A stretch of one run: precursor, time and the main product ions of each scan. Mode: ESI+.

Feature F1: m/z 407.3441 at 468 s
105.0688 444
133.0824 779
184.0721 3030
184.0952 750
210.1096 459
261.1843 452
264.2692 1172
301.1527 546
318.1223 495
323.1623 444
339.2482 437
366.7830 452
380.2048 473
407.3404 10000

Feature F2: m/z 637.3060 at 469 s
147.1143 618
178.0557 502
184.0700 733
295.1134 760
337.0254 1195
393.0869 2417
412.0984 482
525.1790 2939
526.1879 1202
527.1774 631
581.2441 10000
582.2469 4167
583.2538 740
637.3087 2478

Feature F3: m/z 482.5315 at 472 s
121.0873 1477
125.1076 1387
184.0682 2318
185.1701 1545
254.2865 3999
258.2796 2318
259.2955 1409
283.3217 1340
337.0404 1409
341.3026 2113
349.2107 1682
407.3802 2046
480.5049 1409
482.5274 10000

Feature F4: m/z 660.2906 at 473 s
100.0805 3320
132.1066 3143
155.1176 2921
158.0926 2921
179.1260 3143
184.0752 3497
256.2252 3187
264.2722 5887
377.2449 3497
520.5054 9739
521.5027 4780
521.5349 4735
648.3838 3187
660.2923 10000

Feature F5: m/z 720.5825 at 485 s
104.1075 335
105.9675 348
115.1492 327
123.8304 284
184.0038 289
184.0735 10000
185.0766 1129
403.3492 289
549.4843 280
577.5228 2003
578.5165 632
579.5276 344
580.5283 356
720.5762 828

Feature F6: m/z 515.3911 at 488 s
121.0628 958
121.0804 1046
132.0990 993
132.1218 1132
205.1397 1202
245.2686 1464
254.2526 1115
257.2503 1028
287.2119 1063
302.1633 1080
382.2139 1028
419.3109 993
513.4410 1097
515.3917 10000

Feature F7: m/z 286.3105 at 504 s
94.0726 1411
97.1022 1532
102.0925 2379
116.1055 4053
129.0488 1371
130.1226 2742
131.1255 1451
158.1050 1553
168.1498 1351
172.1624 1351
188.1027 1290
200.2049 1371
214.2189 1432
284.2969 10000

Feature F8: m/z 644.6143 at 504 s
173.0907 361
184.0701 723
186.0229 343
186.0636 357
264.2658 371
267.2692 473
284.2421 338
284.2942 10000
285.2972 2382
286.3096 9648
287.3128 1710
288.2542 352
341.3021 500
381.3056 422

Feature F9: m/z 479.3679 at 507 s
152.9465 2007
189.0689 2007
226.2538 2722
230.1617 2007
254.2820 10000
258.2742 3333
286.3357 2620
297.2599 2041
338.2963 2177
338.3804 2347
339.2902 2483
419.3473 4761
420.3415 1973
464.5330 4048

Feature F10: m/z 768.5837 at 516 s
138.0640 673
164.0079 946
172.1455 654
184.0741 10000
185.0764 1854
314.2834 1014
361.2690 663
386.2643 693
436.2868 673
482.5282 703
627.5486 966
707.4801 908
709.4879 654
768.5756 722

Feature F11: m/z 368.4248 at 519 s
90.0165 1376
91.0568 811
101.0592 1055
147.1156 765
162.1344 750
196.1001 872
256.3046 841
265.2730 856
270.2724 963
307.1284 917
325.3190 765
326.2635 887
366.3180 765
368.4229 10000

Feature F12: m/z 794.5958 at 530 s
104.1196 538
184.0727 10000
185.0698 1666
186.0781 597
192.0906 415
393.4262 467
482.5281 435
573.5276 480
605.5573 467
651.5332 1096
652.5351 480
653.5613 421
737.4659 428
751.5649 447

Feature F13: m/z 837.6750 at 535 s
121.0826 755
184.0731 10000
185.0764 1272
205.2024 602
284.0207 679
368.4167 717
482.5332 851
511.1602 593
577.5066 1625
778.5967 1826
779.6035 908
780.5517 851
835.5939 698
837.6863 612

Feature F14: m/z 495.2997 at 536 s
130.0419 288
199.1121 306
241.2671 489
254.2825 380
268.2968 457
286.3181 306
307.1387 421
323.2794 293
342.2010 297
362.2041 453
363.2066 302
492.3977 320
492.4947 316
495.2987 10000

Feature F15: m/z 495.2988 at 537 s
140.1431 345
240.2616 442
249.1438 476
254.2435 674
254.2850 1183
269.2533 379
286.3029 430
361.1917 340
362.2427 453
363.1967 430
411.1087 385
433.3256 357
478.5282 436
495.2999 10000

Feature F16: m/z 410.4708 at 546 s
108.9465 667
109.1012 3386
132.1044 1240
144.1422 792
165.1669 750
184.0716 1730
185.0750 771
186.2178 989
223.1263 719
264.2656 906
275.0874 677
291.0923 646
322.6792 781
410.4709 10000

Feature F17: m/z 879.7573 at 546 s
135.0257 1483
184.0727 10000
226.0337 1438
245.1193 1461
415.2141 1461
425.3199 1461
435.4062 1708
451.3720 2405
451.4748 2944
452.3846 2450
482.5345 1505
521.3990 1708
522.5936 1820
556.5344 2023

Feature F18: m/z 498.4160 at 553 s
125.0609 1349
144.1152 1331
199.1322 1349
240.2679 1401
244.2634 2644
254.2481 10000
255.2503 3188
255.2794 1611
258.2856 1261
268.3035 1366
272.2545 2452
320.3062 1681
478.5286 2573
496.5451 7690

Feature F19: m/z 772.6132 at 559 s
125.0043 475
166.0557 443
184.0741 10000
185.0744 1505
186.0809 599
195.0013 475
325.2914 436
389.3435 482
496.3670 443
522.6019 554
631.5488 619
633.6133 475
731.4855 495
770.5948 1238

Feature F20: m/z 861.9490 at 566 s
165.9466 632
184.0738 2346
283.0185 1221
441.3023 831
454.5115 814
482.5319 1273
510.5700 718
520.5018 805
521.5145 641
522.5986 10000
523.6027 3350
524.6071 1593
603.5414 875
617.3712 632

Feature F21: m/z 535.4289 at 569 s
254.2429 3059
270.3188 4353
282.2781 7998
282.3141 7959
283.2734 3569
286.3088 4707
400.1732 3059
454.5012 3215
473.3963 3726
475.4143 8076
476.4081 3020
520.5840 8433
533.4009 3452
535.4321 10000

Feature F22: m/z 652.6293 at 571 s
98.9231 1641
135.1205 1422
137.1390 1576
165.1613 1488
167.8828 1532
173.1571 1598
252.2679 3369
253.2755 1904
264.2688 10000
265.2711 3589
282.2811 3916
605.6172 1969
650.4857 1488
650.5237 1794

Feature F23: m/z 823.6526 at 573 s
146.9863 1694
184.0748 10000
185.0762 1508
214.1810 1600
421.3433 1833
455.3206 1973
457.3719 1508
482.5411 6265
483.5329 3899
522.6037 2483
523.6050 1671
551.5070 1926
646.6370 2158
823.6555 1764

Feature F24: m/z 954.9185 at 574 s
229.1379 828
454.6576 1027
459.4000 884
472.2228 828
474.3937 1070
482.5226 2510
522.6002 10000
523.5981 7046
524.6090 970
527.4955 813
538.5574 927
538.5923 856
562.5269 828
885.5584 999

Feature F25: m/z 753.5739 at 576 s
145.0810 1340
149.0899 1262
164.0030 1577
179.2061 1215
184.0739 10000
279.2584 1814
337.2724 1467
339.1312 1167
361.2772 4353
362.2730 1719
363.2876 1814
389.3118 1499
482.5362 1451
510.5553 1340

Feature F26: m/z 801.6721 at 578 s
184.0739 10000
185.0788 761
264.2646 958
283.2766 304
510.5821 293
522.5961 1687
590.5916 325
602.5869 851
603.5881 361
605.6011 343
620.6005 1283
659.5930 450
747.4941 304
801.6750 340

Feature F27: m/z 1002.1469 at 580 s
413.7896 236
438.5220 405
449.1852 281
457.8973 308
480.5271 300
497.2901 251
520.4491 248
522.6219 10000
523.6240 4556
523.7193 259
524.6273 1467
752.2588 311
989.7493 248
999.6108 285

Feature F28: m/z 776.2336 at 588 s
184.0732 2837
223.0624 3931
297.0843 2629
299.0621 3472
300.0625 2009
355.0710 10000
356.0696 3086
357.0639 1729
359.0304 3440
371.1020 6792
372.0990 2195
429.0909 4744
445.1188 1816
522.5985 3643

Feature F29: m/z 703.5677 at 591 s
107.0851 461
124.1242 468
161.1344 468
173.1261 468
184.0730 10000
205.1169 475
215.1726 754
223.1321 565
257.2229 1759
279.2709 775
338.9140 572
339.2880 2839
522.5949 775
700.6794 642

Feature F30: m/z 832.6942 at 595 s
125.0038 608
184.0739 10000
185.0771 1346
311.3040 376
438.4990 771
453.0128 395
480.5182 395
481.5328 469
482.5294 654
522.6010 1115
523.6047 594
538.5851 409
647.5076 404
832.6946 631

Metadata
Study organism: Pseudomonas aeruginosa group
MS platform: maXis
Health: cystic fibrosis
Material: sputum culture in artificial CF medium
Setting: pH 7
Study: WinCF pH Experiments
Keywords: cystic fibrosis
